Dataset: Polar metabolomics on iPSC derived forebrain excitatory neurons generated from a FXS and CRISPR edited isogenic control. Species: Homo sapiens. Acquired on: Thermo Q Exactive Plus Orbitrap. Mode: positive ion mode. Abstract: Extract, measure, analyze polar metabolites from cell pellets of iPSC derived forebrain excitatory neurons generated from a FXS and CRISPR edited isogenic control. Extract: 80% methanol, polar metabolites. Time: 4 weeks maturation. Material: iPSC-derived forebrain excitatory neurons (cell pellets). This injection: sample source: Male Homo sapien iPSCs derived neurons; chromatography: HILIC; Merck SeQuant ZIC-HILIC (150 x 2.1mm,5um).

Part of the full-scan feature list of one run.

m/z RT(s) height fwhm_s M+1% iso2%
97.076 265 9.8e5 150 - -
110.072 265 6.4e5 153 - -
74.097 266 4.1e6 12 - -
90.092 266 9.7e5 36 - -
200.092 272 1.6e7 20 10 1
104.107 272 1.5e7 19 - -
74.097 272 4.6e6 13 - -
73.077 272 1.3e6 40 - -
98.072 272 1.3e6 84 - -
90.092 272 9.9e5 10 - -
120.102 272 8.8e5 46 7 -
72.081 272 4.8e5 43 - -
116.071 274 1.8e6 23 - -
220.118 275 3.5e7 22 10 1
242.100 275 4.5e6 25 10 -
184.097 275 6.6e5 20 10 -
202.107 279 2.8e6 27 10 -
245.095 279 9.4e5 23 11 -
136.062 281 2.0e6 56 - -
90.092 281 9.8e5 7 - -
210.134 281 9.3e5 17 9 -
120.102 281 8.0e5 16 - -
212.102 281 6.3e5 32 - -
95.061 281 5.8e5 7 - -
114.066 288 4.7e6 14 4 -
121.084 290 3.3e6 6 - -
103.055 290 1.8e6 6 - -
218.139 291 3.2e6 19 11 -
88.076 291 2.7e6 162 - -
194.085 294 7.1e5 51 16 -
166.078 294 5.7e5 13 - -
86.061 294 5.0e5 36 - -
120.076 295 6.3e5 12 - -
144.081 297 2.4e6 9 11 -
156.042 297 4.9e5 58 - -
166.086 298 1.3e8 16 10 -
120.081 298 1.2e8 16 0 -
131.049 298 1.4e6 14 11 -
91.055 298 9.7e5 16 9 -
107.049 298 8.9e5 16 6 -
121.084 300 1.1e7 14 4 -
103.055 300 8.2e6 16 9 -
74.097 300 4.5e6 23 - -
118.065 300 3.6e6 13 9 6
149.060 300 1.7e6 16 11 -
190.086 300 1.2e6 14 12 -
171.113 301 3.6e6 261 10 -
144.081 301 2.5e6 9 11 -
167.083 301 4.9e5 13 - -
118.065 303 3.7e6 12 - -
210.050 303 1.1e6 22 - -
144.065 304 5.6e5 10 - -
234.077 305 4.8e6 35 7 -
86.097 305 4.3e6 14 - -
88.076 305 4.0e6 19 4 -
250.051 305 1.7e6 35 - -
168.069 305 1.6e6 51 - -
137.046 307 8.5e5 6 - -
208.064 307 8.4e5 17 13 7
90.092 308 1.1e6 95 - -
73.077 308 1.1e6 7 - -
445.165 308 5.2e5 29 - -
95.061 310 7.1e5 27 - -
136.062 313 1.5e6 25 - -
159.028 314 5.1e5 17 - -
137.046 316 2.1e6 15 6 -
144.982 317 9.7e5 6 - -
276.196 318 1.1e6 198 19 -
72.081 318 9.1e5 20 7 -
104.071 323 1.1e6 93 - -
73.077 324 9.8e5 27 - -
83.061 326 5.2e5 168 - -
86.097 330 8.2e6 14 - -
112.087 334 9.4e5 157 - -
220.069 334 7.9e5 11 - -
198.063 334 5.9e5 17 - -
118.086 336 1.9e7 142 6 -
104.107 336 9.9e6 26 - -
74.097 336 6.4e6 29 6 -
198.105 336 7.0e5 16 - -
124.087 336 6.8e5 35 - -
113.108 336 5.2e5 68 - -
134.071 336 4.9e5 16 - -
152.082 337 7.1e6 17 7 -
83.061 337 2.0e6 20 - -
93.045 337 1.5e6 19 - -
95.061 337 1.5e6 30 - -
76.076 337 4.9e5 17 - -
198.087 339 4.6e8 17 9 -
110.072 339 3.2e7 19 6 -
180.077 339 6.8e6 19 10 -
199.084 339 3.9e6 20 5 -
156.077 340 1.0e7 19 7 -
436.186 340 8.6e6 16 17 6
284.163 340 7.2e5 26 - -
975.383 340 5.3e5 21 - -
198.095 341 2.6e6 17 - -
87.100 341 2.0e6 7 - -
450.193 341 9.3e5 26 21 -
477.204 343 3.2e7 16 18 8
204.123 343 1.8e7 17 11 -
239.118 343 2.7e6 18 - -
239.116 343 2.0e6 16 - -
240.104 344 2.2e6 18 - -
239.089 344 1.1e6 17 - -
106.087 346 5.6e5 13 - -
239.106 347 3.7e8 17 8 4
133.105 347 6.0e6 10 3 -
87.100 347 3.9e6 6 3 -
174.149 347 1.3e6 18 8 -
533.124 347 8.5e5 21 - -
132.096 347 6.8e5 9 - -
86.097 349 6.5e7 10 6 -
370.200 349 5.6e6 16 17 4
715.303 349 1.4e6 16 - -
132.102 350 9.9e7 17 7 -
239.126 350 5.4e5 20 - -
144.102 350 4.9e5 53 15 -
86.097 351 6.9e7 7 0 -
88.076 351 2.0e6 10 - -
737.285 353 2.5e6 23 34 18
86.097 354 4.7e7 6 0 -
127.073 354 9.9e5 16 - -
150.058 356 9.8e6 14 6 5
499.186 356 4.2e6 28 18 -
133.032 356 3.6e6 14 6 6
443.195 356 1.9e6 10 23 -
127.087 356 9.0e5 55 - -
204.087 356 6.5e5 14 - -
277.062 357 2.1e6 21 8 -
104.053 357 1.1e6 14 - -
261.088 359 9.1e6 23 8 5
139.050 359 1.2e6 4 - -
194.084 359 6.7e5 34 - -
159.092 359 6.1e5 14 10 -
188.071 360 2.1e7 14 12 1
205.097 360 1.2e7 14 6 -
130.159 360 4.0e6 22 9 -
146.060 360 1.0e6 17 12 -
147.113 360 8.1e5 36 - -
472.175 360 5.8e5 12 17 -
118.065 360 4.8e5 17 - -
168.069 361 1.8e6 53 - -
283.069 361 6.2e5 14 9 -
113.108 363 5.2e5 13 - -
74.097 366 4.1e6 7 - -
116.071 366 1.1e6 12 - -
418.112 367 2.5e6 20 16 3
131.118 367 2.4e6 7 6 -
104.071 367 1.1e6 20 - -
125.071 367 5.1e5 32 - -
139.050 369 1.2e7 14 6 1
188.092 370 4.8e5 17 12 -
206.104 376 8.0e6 25 10 -
136.062 376 2.7e6 33 - -
157.061 377 7.6e5 16 7 -
113.108 379 6.5e5 23 - -
128.954 380 7.1e5 15 - -
73.077 380 6.2e5 15 - -
88.076 382 2.8e6 49 - -
193.118 382 5.0e5 16 11 -
104.107 385 7.9e6 48 - -
74.097 385 4.4e6 25 - -
73.077 385 6.5e5 27 - -
97.076 385 6.0e5 35 - -
115.087 385 6.0e5 49 - -
72.081 386 3.4e6 6 - -
127.050 387 3.9e6 6 - -
104.071 390 1.2e6 22 - -
131.118 392 1.3e6 14 - -
72.081 393 3.2e7 7 7 -
127.050 393 5.8e6 7 5 -
81.045 393 1.5e6 17 5 -
118.082 393 5.2e5 9 - -
174.076 395 7.4e5 17 - -
118.086 396 8.8e7 16 5 -
86.097 396 2.5e6 7 - -
136.062 396 1.3e6 13 - -
104.071 396 1.1e6 13 - -
129.102 396 6.1e5 19 - -
72.081 398 4.5e7 10 5 -
73.085 398 2.0e6 9 - -
132.102 398 1.5e6 23 - -
162.050 398 6.1e5 14 7 -
72.081 399 3.8e7 4 6 -
118.082 399 5.7e5 13 - -
70.066 400 3.7e6 4 - -
74.097 405 3.8e6 12 - -
113.108 405 9.5e5 13 - -
283.132 409 7.7e5 10 - -
116.067 411 3.9e6 10 - -
71.069 411 3.1e6 13 - -
116.082 411 1.7e6 11 - -
116.078 411 1.1e6 14 - -
116.060 411 9.0e5 13 - -
116.066 412 4.1e6 17 - -
160.034 412 1.9e6 17 - -
116.066 412 1.8e6 20 - -
368.166 412 1.6e6 11 23 15
138.053 412 1.3e6 17 - -
